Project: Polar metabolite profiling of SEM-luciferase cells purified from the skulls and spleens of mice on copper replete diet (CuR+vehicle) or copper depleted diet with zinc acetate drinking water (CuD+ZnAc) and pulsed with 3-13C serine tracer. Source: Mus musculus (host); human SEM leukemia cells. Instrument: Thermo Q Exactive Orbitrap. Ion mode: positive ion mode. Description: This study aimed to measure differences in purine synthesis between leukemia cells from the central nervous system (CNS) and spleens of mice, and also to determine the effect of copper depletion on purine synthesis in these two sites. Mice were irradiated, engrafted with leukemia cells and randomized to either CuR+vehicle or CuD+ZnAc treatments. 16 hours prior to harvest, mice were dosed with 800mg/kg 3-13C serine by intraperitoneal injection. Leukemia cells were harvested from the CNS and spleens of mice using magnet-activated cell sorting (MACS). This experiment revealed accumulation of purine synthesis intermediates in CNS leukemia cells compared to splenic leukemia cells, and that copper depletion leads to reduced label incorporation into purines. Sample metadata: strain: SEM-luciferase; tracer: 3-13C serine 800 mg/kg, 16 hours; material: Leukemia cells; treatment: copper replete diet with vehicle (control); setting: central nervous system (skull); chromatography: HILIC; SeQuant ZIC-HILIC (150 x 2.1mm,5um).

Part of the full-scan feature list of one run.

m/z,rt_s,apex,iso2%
86.096,463,9.8e5,-
432.118,463,7.7e5,-
410.051,463,7.1e5,-
134.083,463,6.8e5,-
71.073,463,6.7e5,-
332.024,463,5.9e5,-
91.052,463,5.0e5,-
107.065,463,4.7e5,-
71.072,463,4.1e5,-
377.147,463,4.0e5,-
101.016,463,3.9e5,-
523.164,463,3.1e5,-
79.672,463,3.0e5,-
376.100,465,9.5e5,-
190.129,465,9.5e5,-
217.079,465,8.4e5,-
121.062,465,3.9e5,-
488.205,465,3.6e5,-
288.004,466,1.1e6,-
251.118,466,8.9e5,-
257.068,466,7.5e5,-
357.047,466,5.3e5,-
178.122,466,3.7e5,-
204.121,466,3.2e5,-
296.054,467,6.9e5,-
283.101,467,5.1e5,-
259.052,467,4.9e5,-
158.096,467,3.9e5,-
433.068,467,3.7e5,-
202.179,467,3.3e5,-
178.058,467,3.2e5,-
141.998,468,1.0e6,-
323.977,468,7.0e5,-
576.376,468,5.9e5,-
316.085,468,5.6e5,-
688.080,468,4.7e5,-
482.375,468,4.0e5,-
217.126,468,3.3e5,-
346.093,469,8.8e5,-
412.367,469,6.7e5,-
302.051,469,4.2e5,-
211.017,469,4.2e5,-
169.169,469,3.0e5,-
612.137,470,8.3e5,-
323.967,470,7.8e5,-
131.081,470,6.9e5,-
589.106,470,6.0e5,-
212.210,470,5.8e5,-
226.118,470,5.6e5,-
428.359,470,5.4e5,-
239.144,470,4.3e5,-
117.138,470,4.2e5,-
117.113,470,3.9e5,-
153.090,470,3.6e5,-
86.096,470,3.4e5,-
281.130,470,3.2e5,-
811.572,470,3.2e5,-
98.096,470,3.2e5,-
461.332,470,2.9e5,-
363.069,470,2.4e5,-
115.122,471,8.5e5,-
186.196,471,4.7e5,-
118.122,471,4.1e5,-
358.055,471,3.6e5,-
458.281,471,2.9e5,-
270.095,471,2.4e5,-
174.075,471,2.4e5,-
411.355,471,2.1e5,-
367.047,471,2.1e5,-
83.270,471,1.8e5,-
120.080,471,1.7e5,-
419.293,473,4.3e5,-
234.072,473,3.7e5,-
139.050,473,3.0e5,-
140.126,474,9.0e5,-
377.031,474,8.6e5,-
239.134,474,3.0e5,-
318.991,474,2.4e5,-
247.967,474,2.2e5,-
329.017,474,2.0e5,-
472.310,474,1.9e5,-
762.560,474,1.8e5,-
186.148,474,1.3e5,-
336.312,475,3.1e5,-
302.232,475,3.0e5,-
227.180,475,2.6e5,-
323.081,475,2.4e5,-
272.164,475,1.6e5,-
649.431,476,7.3e5,-
333.088,476,5.9e5,-
410.352,476,5.7e5,-
146.092,476,5.5e5,-
419.059,476,5.0e5,-
378.105,476,4.1e5,-
438.353,476,3.9e5,-
176.139,476,3.8e5,-
666.131,476,3.5e5,-
582.955,476,3.4e5,-
394.331,476,3.3e5,-
354.320,476,3.2e5,-
526.397,476,3.1e5,-
400.232,476,3.1e5,-
212.163,476,2.9e5,-
285.084,476,2.7e5,-
204.085,476,2.6e5,-
544.140,476,2.5e5,-
435.194,476,2.4e5,-
119.085,476,2.4e5,-
193.158,476,2.4e5,-
274.095,476,2.4e5,-
424.341,476,2.4e5,-
112.086,476,2.2e5,-
342.087,476,2.1e5,-
758.536,476,2.0e5,-
133.073,477,1.2e6,-
377.113,477,1.1e6,-
158.164,477,6.7e5,-
398.088,477,6.6e5,-
286.239,477,5.4e5,-
116.106,477,4.9e5,-
329.131,477,4.1e5,-
420.309,477,3.7e5,-
138.054,477,3.1e5,-
723.479,477,3.1e5,-
164.091,477,3.0e5,-
392.014,477,2.7e5,-
431.359,477,2.5e5,-
210.195,477,2.3e5,-
156.149,477,2.1e5,-
463.063,477,1.6e5,-
315.068,478,8.6e5,-
702.098,478,5.4e5,-
145.169,478,3.9e5,-
605.138,478,3.3e5,-
276.186,478,2.9e5,-
258.211,478,2.5e5,-
717.083,478,2.5e5,-
680.116,479,7.6e5,-
104.101,479,4.6e5,-
559.125,479,4.1e5,-
214.178,479,3.4e5,-
232.038,479,2.8e5,-
190.049,479,2.3e5,-
294.106,479,1.7e5,-
358.351,479,1.7e5,-
115.086,479,1.3e5,-
695.100,481,1.2e6,23
406.101,481,5.5e5,-
532.350,481,5.4e5,-
221.000,481,5.0e5,-
386.007,481,4.4e5,-
182.164,481,4.1e5,-
97.028,481,3.6e5,-
228.107,481,3.5e5,-
426.025,481,3.2e5,-
377.184,481,2.9e5,-
104.112,481,2.8e5,-
233.108,481,2.7e5,-
621.406,481,2.2e5,-
87.016,481,1.5e5,-
495.037,482,1.1e6,-
686.064,482,8.5e5,-
480.053,482,7.1e5,-
367.131,482,5.9e5,-
620.046,482,5.3e5,-
437.067,482,4.7e5,-
104.078,482,4.3e5,-
105.113,482,3.3e5,-
198.148,482,2.6e5,-
247.088,482,2.4e5,-
71.938,482,1.9e5,-
150.112,482,1.8e5,-
234.093,482,1.7e5,-
141.065,482,1.3e5,-
169.985,483,1.1e6,-
106.086,483,5.0e5,-
298.085,483,2.6e5,-
382.058,483,2.4e5,-
380.148,483,2.2e5,-
154.100,483,2.0e5,-
261.053,483,1.7e5,-
71.938,483,1.7e5,-
169.058,484,1.0e6,-
245.074,484,3.9e5,-
473.055,485,6.8e5,-
300.190,485,3.0e5,-
297.123,485,2.5e5,-
103.058,485,2.4e5,-
605.063,485,2.0e5,-
465.070,486,9.8e5,-
137.064,486,8.8e5,-
833.115,486,8.5e5,-
522.086,486,8.4e5,-
848.100,486,6.8e5,-
485.041,486,6.2e5,-
560.044,486,5.6e5,-
521.960,486,5.2e5,-
646.974,486,4.7e5,-
195.122,486,4.7e5,-
132.101,486,4.6e5,-
92.016,486,4.4e5,-
235.037,486,4.3e5,-
495.079,486,4.3e5,-
590.078,486,4.0e5,-
419.992,486,3.8e5,-
306.252,486,3.6e5,-
73.901,486,3.2e5,-
531.040,486,3.2e5,-
249.102,486,2.7e5,-
126.059,487,1.2e6,-
130.044,487,1.1e6,-
73.790,487,1.0e6,-
538.987,487,9.2e5,-
73.788,487,8.4e5,-
656.054,487,7.4e5,-
944.128,487,6.6e5,-
292.104,487,6.3e5,-
268.077,487,4.8e5,-
104.136,487,4.2e5,-
771.991,487,4.1e5,-
585.521,487,4.1e5,-
384.130,487,4.1e5,-
835.112,487,3.9e5,-
112.022,487,3.7e5,-
476.041,487,3.1e5,-
428.011,487,2.2e5,-
393.058,489,7.8e5,-
697.067,489,6.8e5,-
688.554,489,6.7e5,-
457.550,489,3.9e5,-
73.900,489,3.1e5,-
132.062,489,2.7e5,-
83.453,489,1.9e5,-
915.121,490,9.5e5,-
351.041,490,8.1e5,-
768.089,490,7.5e5,-
895.099,490,6.6e5,-
413.984,490,5.8e5,-
643.073,490,5.5e5,-
634.560,490,4.7e5,-
699.545,490,4.2e5,-
80.964,490,4.1e5,-
638.035,490,4.1e5,-
185.058,490,3.7e5,-
804.079,490,3.3e5,-
324.022,490,3.2e5,-
414.004,490,2.2e5,-
130.021,490,2.0e5,-
85.052,490,2.0e5,-
190.118,491,1.1e6,-
332.548,491,1.1e6,-
802.081,491,9.7e5,-
333.051,491,9.1e5,-
648.028,491,8.6e5,-
708.071,491,8.5e5,-
819.107,491,7.1e5,-
252.029,491,6.7e5,-
542.034,491,6.2e5,-
163.977,491,5.9e5,-
637.037,491,5.5e5,-
574.031,491,5.3e5,-
130.089,491,5.2e5,-
387.016,491,4.7e5,-
105.113,491,4.1e5,-
626.547,491,3.4e5,-
210.059,491,3.0e5,-
593.547,491,2.3e5,-
520.551,492,1.2e6,-
147.084,492,1.1e6,-
130.056,492,6.7e5,-
189.030,492,5.9e5,-
129.020,492,5.8e5,-
762.053,492,5.3e5,-
168.157,492,3.0e5,-
147.125,493,5.4e5,-
130.009,493,5.2e5,-
104.078,493,4.3e5,-
677.065,493,4.2e5,-
168.068,493,3.8e5,-
126.035,493,2.6e5,-
111.030,493,1.7e5,-
126.029,494,8.2e5,-
229.114,494,7.8e5,-
173.091,494,5.2e5,-
444.069,494,4.0e5,-
232.077,494,3.4e5,-
179.063,494,2.2e5,-
104.110,496,1.2e6,-
220.078,496,1.1e6,-
126.060,496,7.9e5,-
147.123,496,7.1e5,-
195.068,496,2.6e5,-
487.063,496,2.5e5,-
335.051,496,1.6e5,-
274.095,497,3.0e5,-
214.178,497,2.9e5,-
389.159,497,2.9e5,-
147.085,498,5.9e5,-
126.012,498,4.6e5,-
147.089,498,3.2e5,-
424.563,498,2.7e5,-
333.234,498,2.2e5,-
254.029,498,1.5e5,-
261.137,499,9.4e5,-
105.104,499,8.9e5,-
377.010,499,2.5e5,-
272.164,499,2.4e5,-
120.080,499,2.1e5,-
259.099,499,1.9e5,-
95.012,500,9.3e5,-
394.057,500,4.2e5,-
419.059,500,3.4e5,-
136.039,500,3.1e5,-
370.079,500,2.6e5,-
301.103,500,2.5e5,-
134.080,500,2.5e5,-
75.099,501,1.6e5,-
129.018,502,1.1e6,-
198.052,502,8.1e5,-
344.049,502,7.1e5,-
235.629,502,3.6e5,-
198.075,502,3.1e5,-
377.147,502,2.6e5,-
354.113,502,2.4e5,-
139.050,502,2.4e5,-
332.910,502,2.1e5,-
71.939,502,2.1e5,-
178.070,502,2.0e5,-
297.072,502,1.6e5,-
130.045,504,8.0e5,-
270.046,504,7.9e5,-
189.086,504,7.0e5,-
316.046,504,6.2e5,-
460.177,504,4.0e5,-
186.086,504,3.1e5,-
369.067,504,2.5e5,-
276.062,504,2.4e5,-
204.085,504,2.4e5,-
239.134,504,2.3e5,-
173.020,504,2.0e5,-
314.096,504,1.9e5,-
199.020,505,1.1e6,-
228.087,505,8.1e5,-
258.047,505,7.6e5,-
360.133,505,7.2e5,-
337.079,505,4.4e5,-
101.016,505,3.2e5,-
191.065,505,2.8e5,-
111.007,505,2.8e5,-
178.122,505,2.7e5,-
234.072,505,2.5e5,-
419.088,505,2.4e5,-
306.063,505,2.3e5,-
362.060,505,2.2e5,-
263.080,505,2.0e5,-
205.080,505,1.8e5,-
323.131,506,1.1e6,-
192.049,506,9.9e5,-
365.086,506,8.2e5,-
360.044,506,7.9e5,-
342.087,506,6.2e5,-
224.056,506,6.0e5,-
373.019,506,5.0e5,-
74.023,506,4.5e5,-
233.072,506,4.4e5,-
486.042,506,4.0e5,-
250.086,506,3.8e5,-
377.068,506,3.6e5,-
182.164,506,2.8e5,-
811.572,506,2.6e5,-
159.028,506,2.6e5,-
138.054,506,2.6e5,-
321.065,506,2.6e5,-
319.049,506,2.4e5,-
146.044,506,2.4e5,-
210.078,506,2.4e5,-
83.270,506,2.3e5,-
304.102,506,1.9e5,-
297.097,506,1.9e5,-
750.376,506,1.5e5,-
560.045,506,1.3e5,-
382.023,507,3.9e5,-
244.159,507,3.3e5,-
166.070,507,3.0e5,-
398.991,507,2.9e5,-
115.050,507,2.8e5,-
190.049,507,2.7e5,-
118.049,507,2.5e5,-
493.082,507,2.4e5,-
696.109,507,2.3e5,-
190.070,508,7.4e5,-
204.132,508,5.4e5,-
361.155,508,4.1e5,-
157.060,508,3.5e5,-
289.002,508,2.5e5,-
708.455,508,2.1e5,-
551.038,508,2.0e5,-
289.045,508,1.3e5,-
393.083,509,1.1e6,-
104.103,509,9.9e5,-
